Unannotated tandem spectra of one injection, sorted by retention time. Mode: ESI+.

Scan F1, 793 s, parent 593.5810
119.0806	3
123.1151	4
151.1500	3
165.0742	4
167.0703	3
193.1560	3
205.1608	3
211.1273	3
245.0825	3
263.1308	3
265.1122	3
269.0336	3
270.9982	3
293.1855	3
295.1545	3
296.1503	5
309.3259	18
310.3087	100
311.3107	21
327.3397	25
333.1747	3
387.0523	5
419.1744	3
517.3243	3
531.4728	7
532.4951	3
533.4202	3
547.2756	3

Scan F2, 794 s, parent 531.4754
121.0627	3
175.0322	4
176.1243	5
197.0771	3
199.1367	3
207.9508	4
223.0643	4
251.1347	4
253.2069	4
255.1210	4
267.0742	4
273.1993	3
310.1416	4
319.1498	4
345.1901	4
350.1953	5
363.1829	4
365.2624	4
369.3471	4
375.1988	11
381.2883	4
403.3309	4
457.2756	3
473.3882	5
513.3435	3
529.4096	48
529.4537	11
531.4830	100

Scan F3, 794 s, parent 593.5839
109.1031	4
121.1022	4
191.0725	3
224.9757	3
233.1271	4
239.0874	3
241.1244	3
266.1216	4
267.1141	4
273.0067	3
299.0488	4
303.0673	3
308.3007	5
309.3230	12
310.3091	100
311.3087	16
315.1665	4
320.2841	3
327.3436	15
328.3368	5
335.3045	4
461.1885	3
461.2472	3
465.2475	4
525.0098	3
573.5405	3
590.5586	3
591.2721	3

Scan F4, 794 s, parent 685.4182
99.0461	31
101.0601	27
131.0318	30
181.1244	28
221.0722	24
227.2008	100
228.2033	41
233.1511	28
259.1193	27
273.1673	27
295.1815	26
299.0606	27
307.2256	23
319.0480	26
323.1520	26
355.0697	23
360.0349	28
395.0826	29
429.3426	23
496.2664	25
501.0161	27
564.3346	26
567.2176	24
591.3068	29
626.4250	32
627.5073	23
682.2757	38
683.3402	23

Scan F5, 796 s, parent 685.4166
104.9973	7
138.9124	6
140.0436	6
189.1158	7
193.0827	5
223.0631	5
227.1997	100
228.2065	22
229.2073	10
241.1603	5
321.2043	6
355.0624	5
355.1295	6
359.2774	6
375.1301	6
406.2477	6
458.3023	5
496.2686	10
552.3301	13
553.3262	10
559.5139	14
569.2532	5
608.3766	5
609.4007	9
625.5176	5
665.4609	8
682.5367	6
683.3484	11

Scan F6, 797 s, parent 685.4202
119.9517	4
125.1295	5
133.0822	5
141.1278	5
155.0704	4
221.1257	4
225.0428	5
227.1620	5
227.2001	100
228.2062	30
267.1205	5
286.0565	5
335.1898	5
357.1544	6
361.0211	4
496.2670	8
497.2705	13
512.1590	4
552.3291	12
553.3248	7
557.8453	5
608.3869	5
608.4247	5
609.4003	12
664.4575	5
665.4545	5
682.4970	6
683.5560	7

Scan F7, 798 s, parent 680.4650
123.0404	3
227.2001	46
228.2056	5
311.2910	4
323.1470	3
363.1777	3
383.1416	3
384.1428	4
439.2044	14
440.2123	4
495.2642	100
496.2195	3
496.2729	27
497.2727	4
551.3290	68
552.3304	25
553.3466	4
559.5069	3
607.3913	68
608.3967	29
609.4116	5
642.4761	6
643.4647	5
663.4521	50
664.4591	21
665.4550	4
677.4024	3
680.4666	4

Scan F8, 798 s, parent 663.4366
152.0300	6
170.0863	5
175.1322	5
237.1120	5
267.1181	8
272.9550	5
367.2585	4
379.2286	5
383.1413	9
420.3248	5
439.2053	22
495.2666	100
496.2706	22
497.2693	4
543.4670	7
551.2786	10
551.3280	48
552.3275	18
553.3369	10
605.4922	5
607.3956	18
608.3890	12
629.0076	4
659.4808	5
660.4568	5
660.5182	4
661.4053	8
661.4630	8

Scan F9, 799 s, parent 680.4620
199.1720	3
227.2017	6
289.1406	3
293.1819	2
333.2159	2
383.1373	3
384.1491	2
439.2018	22
440.2078	4
495.2659	79
496.2700	27
497.2656	4
551.3286	100
552.3326	38
553.3391	5
554.3421	2
607.3919	69
608.3946	25
609.3990	7
620.5131	2
625.3933	2
642.4742	4
643.4837	2
663.4520	38
664.4560	16
665.4562	4
677.4136	2
677.4880	2

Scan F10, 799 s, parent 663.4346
136.0601	5
139.0671	4
215.0918	4
227.1950	4
251.0451	3
285.1429	3
295.1662	3
297.1232	4
383.1408	10
384.1500	5
393.2513	3
439.2025	35
440.1989	8
441.2205	4
495.2637	100
495.3409	4
496.2670	18
497.2749	13
551.3278	75
552.3341	21
553.3383	8
607.3879	20
608.4001	17
628.4125	3
660.5364	3
661.4200	3
661.4717	5
661.5098	5

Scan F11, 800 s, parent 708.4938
118.1081	9
167.0702	7
177.0894	7
181.0879	8
215.1363	7
297.1101	7
319.2398	7
345.0071	13
347.0110	7
404.1869	7
413.1812	9
439.1897	13
445.2886	8
495.2651	100
496.2668	23
513.2797	8
520.0471	7
551.3263	92
552.3295	43
553.3326	8
607.3928	80
608.3941	38
609.4193	8
663.4522	67
664.4564	31
665.4579	17
673.2348	8
705.5251	8

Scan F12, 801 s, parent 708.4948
157.0865	5
163.0730	4
191.0233	5
193.1596	5
197.0725	5
221.1434	4
272.0492	5
283.1194	5
330.0600	4
376.6995	4
418.9715	5
439.2120	6
454.1864	4
495.1653	5
495.2649	100
495.3303	4
496.2651	33
551.3254	91
552.3355	40
553.3231	5
607.3926	82
608.3934	28
609.3981	13
663.4520	70
664.4530	23
665.4678	10
666.4494	5
705.3309	4

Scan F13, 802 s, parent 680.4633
111.0816	2
124.0920	1
237.1070	1
307.1056	1
363.1706	1
383.1411	3
439.2054	18
440.2003	4
441.2064	1
441.2304	2
495.2655	100
496.2672	29
497.2701	4
498.2791	2
551.3249	96
552.3303	31
553.3420	4
607.3907	72
608.3955	24
609.3892	2
610.4036	1
619.5110	3
620.5190	2
663.4570	51
664.4540	19
665.4607	5
666.4775	1
678.4976	1

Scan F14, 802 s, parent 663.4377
159.0807	3
161.1347	2
197.0797	2
251.0417	4
267.1188	3
276.9546	2
283.1080	2
327.0741	3
383.1425	6
439.1450	3
439.2037	37
440.2025	10
495.2644	100
496.2667	36
497.2644	6
504.2398	2
551.3280	63
552.3295	19
553.3358	7
560.4774	2
572.2183	2
607.3843	38
608.3906	23
659.5250	2
660.5069	3
661.4460	3
661.4802	3
663.4456	10

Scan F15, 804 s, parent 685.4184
384.1460	27
495.2679	23
496.2692	100
497.2659	55
551.3351	33
552.3309	48
553.3403	68
608.3918	32
609.3947	47
664.4557	30
665.4664	38

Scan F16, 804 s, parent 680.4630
147.1180	1
383.1458	3
439.2015	20
440.2021	5
495.1791	1
495.2666	88
496.2715	23
497.2717	7
551.3275	100
552.3314	36
553.3357	6
607.3930	73
608.3935	32
609.3925	4
619.5016	3
620.4956	1
643.4650	1
663.4548	44
664.4565	19
665.4647	6

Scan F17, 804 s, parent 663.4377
97.0683	2
111.0841	2
124.0784	2
131.0082	2
147.0026	2
179.1024	2
274.2013	2
292.1687	2
297.1197	2
307.1065	3
313.2813	3
314.1796	2
351.2157	2
363.1770	3
383.1455	9
384.1450	3
439.2032	36
440.2062	5
495.2654	100
496.2683	31
497.2825	4
551.2778	2
551.3283	55
552.3300	23
553.3298	3
607.3917	27
608.3863	12
609.3945	2

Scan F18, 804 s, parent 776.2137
167.0556	10
223.0633	34
224.0632	6
225.0407	14
239.0931	8
281.0499	11
285.0085	16
297.0781	10
299.0616	66
300.0634	11
301.0597	8
303.0203	8
341.0162	12
355.0687	100
356.0715	37
357.0680	21
359.0275	42
360.0279	14
361.0271	8
371.1004	31
372.1017	13
373.0861	16
415.0331	5
429.0868	24
430.0889	9
431.0860	5
445.1186	7
503.1051	5

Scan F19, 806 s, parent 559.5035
111.0462	59
124.0425	44
194.1680	43
209.1182	100
225.0401	70
225.0613	48
226.0412	44
260.1928	44
263.1582	72
264.1270	51
271.1145	45
286.9886	53
294.0540	48
308.1649	48
332.2638	57
335.1750	45
375.0703	51
377.2149	45
481.2340	40
503.0346	40
515.3289	92
522.3566	41
523.9740	49
536.8612	48
556.4288	83
557.2451	44
557.5058	77
557.6329	47

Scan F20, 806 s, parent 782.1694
167.0557	20
223.0625	37
224.0631	21
225.0562	34
268.9940	14
281.0523	16
285.0100	19
287.0028	18
297.0813	17
299.0594	41
300.0599	39
301.0602	54
302.0555	14
343.0152	18
355.0694	100
356.0666	65
357.0692	100
358.0680	37
359.0296	57
359.0630	25
360.0288	26
361.0225	39
362.0312	33
371.1053	19
372.1032	22
373.0984	41
430.0915	17
431.0877	33

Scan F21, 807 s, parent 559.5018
123.0420	62
131.0622	38
147.1152	35
155.0832	29
173.0745	25
215.1197	28
221.1121	43
224.0593	38
228.1979	33
235.1305	35
245.2482	31
254.1465	36
259.1237	36
298.0822	28
306.2645	29
345.1563	29
357.0605	27
360.0600	26
374.1027	29
419.0138	27
441.2982	36
451.8388	31
498.4055	29
556.4300	100
556.4833	30
557.4149	26
557.4476	32
557.4899	33

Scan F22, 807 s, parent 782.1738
223.0633	17
225.0420	28
281.0535	10
283.0457	12
285.0106	16
287.0055	16
297.0764	17
299.0648	35
300.0706	22
301.0587	26
302.0649	12
303.0217	15
355.0679	36
356.0658	30
357.0647	100
358.0666	34
359.0311	31
359.0656	13
360.0290	31
361.0238	31
372.1014	15
373.1006	22
375.0826	13
418.0357	12
429.0921	11
431.0829	22
432.0805	11
433.0876	10

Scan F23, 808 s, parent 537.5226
123.0430	5
172.9698	6
191.0256	5
198.0834	4
215.0634	5
215.1368	5
233.0507	5
235.1372	5
253.0982	5
261.1619	6
265.0991	5
271.2775	8
281.2946	29
282.2805	100
283.2816	37
299.3035	24
300.3067	6
310.3088	20
327.3346	6
334.2379	4
374.2496	5
391.2491	4
446.3095	4
497.2878	7
499.2777	6
533.4591	4
534.4570	5
535.3320	6

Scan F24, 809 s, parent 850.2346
223.0621	27
224.0635	9
225.0408	8
281.0532	11
285.0101	18
286.0111	8
295.2223	6
297.0796	6
299.0620	34
300.0643	10
301.0647	5
303.0183	6
305.0145	6
343.0177	5
355.0680	100
356.0677	19
357.0639	22
359.0271	35
360.0213	11
361.0349	9
371.1015	30
372.0988	14
373.0943	12
429.0905	17
430.0829	6
431.0880	7
445.1140	12
627.5351	5

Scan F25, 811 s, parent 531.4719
96.0846	94
123.0457	62
137.1284	62
138.1010	63
153.0868	100
157.0944	82
189.0749	94
217.1005	66
221.1146	75
256.2444	72
265.1028	62
274.1187	66
305.1514	85
307.0984	72
321.1330	66
339.1671	63
356.1667	72
363.1639	70
390.2872	62
415.1268	68
417.3685	61
432.3131	62
445.3727	84
457.2791	70
463.1972	67
529.3063	66
529.3975	85
529.4748	83

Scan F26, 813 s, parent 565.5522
123.0553	7
124.0428	6
137.0547	5
153.0514	5
235.0977	11
237.1061	13
247.0659	5
275.1161	7
277.1487	6
281.0662	7
281.2951	6
282.2785	72
283.2784	21
286.0958	6
299.3080	22
309.3236	6
310.3123	100
311.3132	13
312.1872	5
327.3368	19
328.3288	6
337.1998	5
404.2577	5
435.1857	5
474.4690	6
477.2101	6
531.1845	13
563.4154	7

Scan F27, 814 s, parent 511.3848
111.0409	20
165.0481	15
192.1821	19
217.1018	20
218.1905	22
225.0765	21
228.1980	16
239.1547	17
249.0284	21
249.1069	19
253.2624	16
254.2455	92
255.2496	45
277.1454	15
281.1425	15
282.2794	100
283.2847	48
289.7458	15
295.1250	18
299.3017	27
309.1654	16
310.3073	16
311.1190	16
349.2763	20
369.3871	16
493.7897	20
509.2968	17
509.5456	16

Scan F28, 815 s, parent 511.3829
121.0608	10
124.1168	14
151.1157	14
157.1243	12
163.1077	10
165.1616	9
183.1389	11
195.0952	9
197.1203	10
205.1640	10
221.1877	13
247.1312	13
248.9842	9
250.1097	13
251.1247	12
253.2605	12
254.2452	100
256.2594	16
270.9763	11
271.2722	21
279.1794	11
282.2747	69
295.1524	12
316.3071	10
318.1618	10
435.1344	11
508.5345	22
509.2266	10

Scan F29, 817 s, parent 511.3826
102.0913	19
102.1248	14
117.1039	18
154.9676	18
161.1046	14
179.0663	22
193.0622	13
209.0711	19
211.0914	18
221.1049	19
226.2178	38
229.0431	17
253.2641	19
254.2449	100
256.2509	20
271.2704	14
272.2843	14
281.2911	13
282.2817	84
283.2776	40
284.2823	18
311.3251	17
359.1991	13
419.1956	14
467.2462	17
508.5451	20
509.2175	22
509.3268	16

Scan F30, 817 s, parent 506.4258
111.1198	5
131.0384	6
165.0458	5
194.0905	7
217.0091	4
226.2191	6
227.1985	100
228.1992	13
229.2088	4
237.0612	6
251.1758	5
254.2508	18
274.1065	8
280.2031	6
282.2835	7
283.1140	6
295.1520	4
365.1434	7
400.2319	5
417.2000	4
441.3148	5
464.2504	4
503.2744	7
503.3540	6
504.4557	5

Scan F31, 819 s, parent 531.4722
151.0807	63
173.0174	48
178.0681	69
181.0885	63
193.0732	58
195.0949	77
209.0813	83
221.1737	47
255.1165	50
255.2281	46
271.0320	68
291.1703	75
297.1366	50
305.2083	54
307.1509	100
324.1747	46
334.1430	58
355.0245	66
386.3331	65
406.9097	49
465.1801	46
471.2832	46
473.4397	46
495.2721	47
517.2481	48

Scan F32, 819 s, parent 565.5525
133.0895	7
166.0804	9
167.0661	7
193.1269	8
209.0746	8
211.0956	8
217.1050	12
233.1226	8
235.1055	7
237.1829	8
279.2029	7
281.2926	11
282.2775	65
283.1223	7
283.2845	19
284.2908	8
299.3029	15
308.2945	11
310.3095	100
311.3123	27
312.3026	7
327.3328	17
350.2271	7
357.2327	7
478.2145	8
483.2237	7
503.4526	7
511.1441	8

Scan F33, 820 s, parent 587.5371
102.1251	25
142.0934	22
155.1023	23
163.1091	23
167.1187	24
195.1434	23
197.0784	26
204.0615	31
209.0779	41
213.1135	25
221.1120	21
249.2185	27
273.0649	23
291.2294	25
293.1765	23
323.0076	25
375.0722	21
375.3232	29
423.2312	24
471.3476	28
474.0247	24
525.3907	23
526.1249	24
526.3812	24
529.4543	27
531.4804	100
585.4557	21
585.5321	41

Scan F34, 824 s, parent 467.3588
121.1012	78
133.0851	95
137.0961	71
175.1120	98
179.0666	70
214.1216	87
224.0992	66
231.1030	72
238.1068	100
279.1279	78
279.1604	86
281.0343	82
302.2612	79
351.1726	65
379.1809	67
424.2037	70
447.4241	64
465.3112	66

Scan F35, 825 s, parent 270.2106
97.0760	5
98.0600	11
112.0773	4
122.0945	3
124.0719	4
124.1154	7
126.0909	8
140.1075	23
141.1110	8
145.1057	3
151.1277	4
154.1344	4
167.1171	24
168.0731	3
168.1019	54
168.1393	4
169.0830	20
175.1039	7
179.1171	13
207.1476	46
208.1534	4
214.1325	4
224.1265	5
225.1591	100
226.1465	52
227.1495	8
230.1464	4
230.1896	4

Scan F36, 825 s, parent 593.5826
123.1189	2
153.0462	2
189.0828	2
207.0043	2
251.1260	2
267.1139	2
271.1207	3
292.2031	2
297.1435	2
309.3280	8
310.3099	100
311.3139	19
312.3102	4
318.2431	2
327.3415	11
328.3397	11
329.1446	2
329.3384	3
335.1363	2
335.3054	2
338.3369	3
356.3753	2
388.0935	3
404.3297	2
517.2729	3
533.1991	2
575.0201	2
591.4588	4

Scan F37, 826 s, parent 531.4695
95.0481	57
113.0598	53
123.0648	73
123.1148	53
124.0460	81
125.0976	44
128.0879	48
137.0548	46
140.1102	48
150.1312	59
178.1451	50
211.1000	100
249.0959	60
273.1825	53
313.0194	57
321.2005	47
345.1293	74
361.1537	47
398.9268	57
399.2899	49
415.3481	47
417.4290	44
469.4055	55
481.2361	55
499.3822	53
529.4622	45

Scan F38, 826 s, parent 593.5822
100.0800	2
123.1202	2
139.1066	2
197.0795	2
213.0096	2
226.1779	6
227.1797	2
249.0822	2
251.1254	2
263.1259	3
268.1201	3
277.1484	2
281.2960	3
282.2786	2
309.3255	20
310.2241	2
310.3098	100
311.3100	16
312.3225	3
319.2901	2
327.3343	25
328.3367	7
349.3131	2
417.1198	2
423.2063	2
517.3058	2
539.2221	2
573.6759	2

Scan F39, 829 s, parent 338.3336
110.0625	6
123.0453	6
123.1181	8
158.9637	7
159.0959	7
165.0461	7
166.1103	7
172.1707	6
181.1236	6
209.1237	6
229.0071	6
248.1115	6
249.1108	8
256.2606	100
257.2605	11
263.2147	7
280.1974	6
294.1667	12

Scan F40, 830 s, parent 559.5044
101.0712	15
124.0845	17
139.0715	12
166.1352	15
213.1741	11
237.1153	10
239.0927	10
269.1128	10
273.1400	12
273.1800	100
274.1854	37
278.1829	11
311.2040	15
387.2504	11
399.2245	12
438.2646	12
461.3937	11
485.3122	14
485.3556	11
499.0448	13
499.2199	12
499.3729	18
500.3760	20
501.1695	10
501.4307	11
504.2752	13
515.3209	16
557.4935	12

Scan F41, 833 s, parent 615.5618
115.0731	27
137.0999	28
181.0834	18
193.1590	24
209.0761	22
221.1109	17
225.1055	19
230.0620	16
251.1321	16
252.1301	18
266.1693	16
273.1780	100
274.0907	15
274.1863	23
286.0095	15
293.1351	18
295.1547	18
311.1483	22
339.1411	15
376.3122	29
401.1656	16
499.3771	47
503.2993	22
559.5134	56
560.5270	23
612.5396	19
613.4905	23
613.5439	31

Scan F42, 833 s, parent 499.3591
101.0683	5
103.0444	7
123.0454	12
131.0133	9
155.1183	6
165.1634	11
179.1030	5
181.0806	7
183.8669	7
195.0993	7
211.0978	5
212.0336	10
227.0230	12
229.0197	12
239.0883	6
243.0643	7
249.1080	8
271.1647	7
273.1798	100
274.1813	28
279.1550	5
285.1300	6
291.1927	7
357.1845	6
424.8396	5
442.8419	5
444.2370	6
456.2181	5

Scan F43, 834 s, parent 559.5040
109.0785	11
116.9582	13
138.9077	16
186.0970	10
188.0061	12
191.0661	10
198.8539	10
213.0992	9
235.0426	11
237.1099	16
240.1647	10
267.1304	11
271.1660	24
273.1814	100
274.1794	11
275.1866	11
283.0332	11
295.1607	13
300.0594	10
379.0862	11
421.2211	11
432.2658	11
432.3977	10
499.3730	44
500.3775	34
505.0692	13
507.2945	10
556.5084	10

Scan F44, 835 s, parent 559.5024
123.0708	6
131.0120	9
143.1120	6
165.0854	6
179.0877	7
205.1163	8
207.0964	16
211.1347	7
251.0392	8
259.1565	7
271.2361	8
273.1778	100
274.1794	16
274.2164	8
291.1899	7
317.2048	8
323.1469	8
358.0705	6
441.3134	7
457.4219	6
499.3147	7
499.3715	30
500.3931	12
501.3523	6
503.4091	6
540.9692	7
557.4594	9
557.4953	11

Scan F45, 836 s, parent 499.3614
118.1212	6
121.0601	5
169.0439	5
176.0815	6
195.1035	5
217.1047	5
253.1388	6
257.1607	5
271.0878	5
271.1649	19
273.1311	4
273.1770	100
274.1865	19
294.1303	5
323.1514	5
377.2386	4
407.1379	5
444.3217	5
451.2684	4
452.2732	6
496.8289	5
497.1983	5
497.3635	4

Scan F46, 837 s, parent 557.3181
143.9129	6
149.1296	6
163.0383	6
177.1576	7
189.0900	6
213.1308	6
219.0149	5
221.1134	5
225.0454	14
271.1583	5
273.1793	100
274.1773	21
279.1425	5
282.2725	9
285.0095	6
286.0170	6
291.1868	5
295.1481	19
296.9449	5
299.0698	13
305.1420	6
317.0971	5
355.0807	5
381.1257	5
382.1207	5
499.3749	30
500.3764	10
555.2067	5

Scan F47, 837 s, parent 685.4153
123.0434	100
147.1155	49
151.1189	56
164.1162	52
174.0944	47
181.0875	61
207.0335	78
238.1299	48
247.1392	48
253.0956	75
267.1242	51
271.0593	54
271.1535	69
273.1775	54
282.2740	62
289.1354	50
307.1468	57
355.0670	66
407.1322	48
433.2693	54
461.3356	73
511.2616	48
567.1500	53
608.4525	58
620.4297	51
625.0027	52
647.4249	54
683.5081	84

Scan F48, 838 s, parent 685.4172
124.0353	42
166.0967	43
173.0573	57
181.0823	48
228.1109	45
232.0614	60
239.0935	42
249.1581	60
263.0630	58
277.0946	53
277.2127	41
291.1584	43
295.1891	42
320.0692	50
324.1498	59
353.0433	71
361.1479	41
372.9698	44
384.0171	48
499.3778	100
552.3170	41
559.3026	42
614.9984	56
615.5547	60
631.3740	88
639.4056	41
656.3393	44
681.7974	47

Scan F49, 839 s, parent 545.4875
96.0898	49
101.0610	58
123.0469	47
124.0488	33
131.0067	48
141.0984	46
151.0135	40
183.0873	42
190.0924	43
214.9968	33
219.0685	34
222.9732	45
233.0321	36
237.1028	34
245.0341	35
246.8612	36
256.8307	56
259.1320	34
265.1002	55
267.0598	41
279.1829	36
352.9548	38
359.1594	33
411.2285	100
414.1776	34
418.2361	34
429.1642	35
493.9911	35

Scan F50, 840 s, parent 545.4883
97.1028	52
111.1271	45
123.0399	88
125.0731	64
144.1372	71
147.0065	61
157.0642	53
158.9662	100
192.0309	54
207.0502	46
223.1082	57
227.1430	63
231.1441	55
249.1720	64
251.0308	81
281.0401	65
287.0136	80
307.2003	50
310.1154	67
315.1365	48
359.1063	48
385.1844	52
393.2119	71
433.2182	93
513.3988	48
542.4473	65
543.3986	62
543.4692	73

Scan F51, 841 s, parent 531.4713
110.0756	12
137.0643	12
164.0286	11
183.0414	10
208.8905	18
216.0574	13
216.9225	12
217.1123	11
221.1107	14
229.0450	15
251.0294	18
253.1379	13
271.0895	12
288.1844	10
307.1535	11
345.2377	20
353.1096	13
356.1546	10
359.2256	10
405.2286	11
429.1744	13
441.3387	13
465.2177	10
528.4398	18
529.4532	100

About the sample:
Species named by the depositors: Colostethus panamansis
Acquired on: maXis
Extract: ethyl acetate
Medium: R2A broth
Setting: dorsal skin
Title: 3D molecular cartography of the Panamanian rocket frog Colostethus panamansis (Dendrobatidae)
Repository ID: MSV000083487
